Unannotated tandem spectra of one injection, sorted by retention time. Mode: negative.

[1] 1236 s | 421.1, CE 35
Major (over 25%): [375.1]
Minor (up to 25%): [376.0]

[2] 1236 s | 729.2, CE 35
Major (over 25%): [375.0, 567.0]
Minor (up to 25%): [376.0, 568.0]

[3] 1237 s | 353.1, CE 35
Major (over 25%): [191.0]
Minor (up to 25%): [192.1]

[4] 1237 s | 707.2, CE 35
Major (over 25%): [352.9]

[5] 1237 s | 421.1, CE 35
Major (over 25%): [375.0]
Minor (up to 25%): [376.0]

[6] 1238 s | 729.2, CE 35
Major (over 25%): [375.0]
Minor (up to 25%): [567.0, 376.0, 568.1]

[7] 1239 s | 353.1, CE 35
Major (over 25%): [191.0]
Minor (up to 25%): [192.0, 179.0]

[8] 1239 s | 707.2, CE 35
Major (over 25%): [352.9]
Minor (up to 25%): [353.9]

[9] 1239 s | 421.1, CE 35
Major (over 25%): [375.0]
Minor (up to 25%): [376.0]

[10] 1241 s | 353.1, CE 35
Major (over 25%): [191.0]
Minor (up to 25%): [192.0, 179.0]

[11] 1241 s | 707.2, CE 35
Major (over 25%): [352.9]
Minor (up to 25%): [353.9, 351.1]

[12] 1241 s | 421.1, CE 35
Major (over 25%): [375.0]
Minor (up to 25%): [376.0]

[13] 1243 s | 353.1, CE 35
Major (over 25%): [191.0]
Minor (up to 25%): [192.0, 179.0]

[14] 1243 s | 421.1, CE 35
Major (over 25%): [375.0]
Minor (up to 25%): [376.0]

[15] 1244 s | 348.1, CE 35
Major (over 25%): [304.0, 207.0, 290.9]
Minor (up to 25%): [305.0]

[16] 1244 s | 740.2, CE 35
Major (over 25%): [306.0]
Minor (up to 25%): [307.1, 272.0]

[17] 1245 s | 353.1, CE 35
Major (over 25%): [190.9]
Minor (up to 25%): [191.9, 178.9]

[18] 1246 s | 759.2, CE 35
Major (over 25%): [639.0, 549.1, 519.2, 579.1, 640.1]
Minor (up to 25%): [550.0, 669.2, 741.0, 520.2, 621.1, 651.1, 580.1, 652.1, 622.1, 742.1]

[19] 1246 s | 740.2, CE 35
Major (over 25%): [306.0]
Minor (up to 25%): [306.9, 254.0, 272.0, 692.9]

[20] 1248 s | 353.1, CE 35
Major (over 25%): [191.0]
Minor (up to 25%): [192.1, 179.0]

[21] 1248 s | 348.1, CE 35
Major (over 25%): [207.0, 304.0, 290.8]
Minor (up to 25%): [305.1, 208.1]

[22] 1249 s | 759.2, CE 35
Major (over 25%): [639.0, 549.1, 519.1, 579.1, 640.1, 550.1]
Minor (up to 25%): [741.0, 669.1, 621.2, 520.1, 651.0, 580.2, 595.2, 652.2, 622.1, 670.1, 712.0, 723.1]

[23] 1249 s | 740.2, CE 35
Major (over 25%): [306.0]
Minor (up to 25%): [307.1, 272.0, 433.1, 254.2]

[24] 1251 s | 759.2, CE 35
Major (over 25%): [639.0, 549.1, 519.2, 579.1, 640.1, 741.1]
Minor (up to 25%): [669.1, 651.0, 621.0, 595.0, 550.1, 520.2, 580.2, 594.1, 742.1, 596.1, 652.0]

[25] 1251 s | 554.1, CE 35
Major (over 25%): [433.0, 271.0]
Minor (up to 25%): [434.0, 272.1]

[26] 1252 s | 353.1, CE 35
Major (over 25%): [191.0]
Minor (up to 25%): [192.1, 179.1, 295.0, 249.0]

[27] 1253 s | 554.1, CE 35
Major (over 25%): [433.0, 271.0]
Minor (up to 25%): [434.1, 272.0]

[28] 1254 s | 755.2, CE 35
Major (over 25%): [593.0]
Minor (up to 25%): [594.0]

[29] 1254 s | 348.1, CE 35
Major (over 25%): [207.0, 304.0, 290.8]
Minor (up to 25%): [305.0, 208.1]

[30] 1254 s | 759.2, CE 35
Major (over 25%): [639.0, 595.0, 549.1, 519.1, 579.1, 594.1, 640.0, 550.1]
Minor (up to 25%): [669.0, 741.0, 621.2, 651.1, 596.1, 593.0, 520.1, 580.1, 622.2, 742.1, 670.1, 723.2]

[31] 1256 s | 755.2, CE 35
Major (over 25%): [593.0]
Minor (up to 25%): [594.1]

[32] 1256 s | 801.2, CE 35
Major (over 25%): [577.1, 636.9, 578.1, 755.0, 576.0, 781.1, 739.3, 600.5, 639.3, 766.1, 755.8, 564.9, 638.2, 783.0]
Minor (up to 25%): [756.4, 784.0, 679.1, 652.6, 579.0, 716.6, 586.2, 717.6, 535.6, 732.6, 780.2, 351.9, 779.1, 554.3]

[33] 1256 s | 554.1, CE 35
Major (over 25%): [433.0, 271.0]
Minor (up to 25%): [434.1, 272.1]

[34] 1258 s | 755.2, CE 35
Major (over 25%): [593.0]
Minor (up to 25%): [594.0]

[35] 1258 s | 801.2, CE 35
Major (over 25%): [637.1, 754.8, 753.9]
Minor (up to 25%): [638.2, 756.4, 577.0, 781.0, 576.0, 449.0, 433.1, 781.7, 757.8, 709.0, 764.2, 717.9, 640.4, 755.5, 779.0, 766.0, 659.2, 382.8, 782.4, 739.4, 451.9, 473.9, 622.3, 697.8, 494.0]

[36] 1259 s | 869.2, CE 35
Major (over 25%): [822.8]
Minor (up to 25%): [755.0]

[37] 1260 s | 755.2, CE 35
Major (over 25%): [593.1]
Minor (up to 25%): [594.2]

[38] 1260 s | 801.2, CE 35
Major (over 25%): [637.0, 754.4, 755.1]
Minor (up to 25%): [753.6, 756.2, 576.0, 779.1, 719.1, 594.4, 638.1, 365.8, 579.0, 577.1, 739.3, 740.9, 780.9, 687.4, 367.3, 700.3, 608.2, 549.4, 780.3, 683.2, 698.5, 733.5, 287.0, 717.4, 330.2]

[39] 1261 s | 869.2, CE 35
Major (over 25%): [822.8]
Minor (up to 25%): [755.1]

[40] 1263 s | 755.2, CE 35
Major (over 25%): [593.1]
Minor (up to 25%): [594.2]

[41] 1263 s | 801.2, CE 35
Major (over 25%): [637.2, 638.1, 781.1, 755.0, 576.9, 545.2, 778.9]
Minor (up to 25%): [754.1, 578.3, 595.1, 679.3, 752.8, 719.8, 699.9, 400.9, 639.4, 756.4, 449.2, 711.0, 740.2, 677.2, 737.4, 547.4, 452.9, 675.9, 546.2, 322.9, 642.7]

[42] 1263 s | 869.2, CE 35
Major (over 25%): [822.8]
Minor (up to 25%): [755.0]

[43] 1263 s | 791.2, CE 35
Major (over 25%): [755.0]

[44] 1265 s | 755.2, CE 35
Major (over 25%): [593.1]
Minor (up to 25%): [594.2]

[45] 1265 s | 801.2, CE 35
Major (over 25%): [638.0, 637.2, 753.6, 755.2, 577.1, 752.8, 545.1, 546.3, 782.1]
Minor (up to 25%): [539.1, 575.9, 639.0, 778.8, 593.1, 713.1, 386.1, 733.2, 664.5, 452.9, 754.4, 785.0, 640.6, 783.8, 780.6, 271.0, 350.8, 578.0, 579.2]

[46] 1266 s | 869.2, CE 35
Major (over 25%): [822.7]
Minor (up to 25%): [755.0]

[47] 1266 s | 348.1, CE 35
Major (over 25%): [304.0, 207.0, 290.9]
Minor (up to 25%): [305.1]

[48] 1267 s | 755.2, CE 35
Major (over 25%): [593.1]
Minor (up to 25%): [594.0]

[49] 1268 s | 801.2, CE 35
Major (over 25%): [577.0, 754.9, 578.1]
Minor (up to 25%): [576.1, 546.1, 638.1, 545.2, 579.0, 637.2, 732.8, 766.2, 784.5, 664.9, 731.9, 739.8, 753.7, 649.2, 678.1, 559.0, 354.8, 602.3, 776.7, 677.1, 593.0, 287.0, 631.3, 286.0, 697.0]

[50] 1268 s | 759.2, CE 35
Major (over 25%): [639.0, 549.1, 519.1, 595.1, 579.1, 640.0]
Minor (up to 25%): [669.0, 550.1, 651.0, 594.1, 520.2, 741.2, 621.1, 580.2, 593.1, 596.2, 712.7, 670.1, 742.1, 652.3, 622.1]

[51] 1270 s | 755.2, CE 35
Major (over 25%): [593.1]
Minor (up to 25%): [594.0]
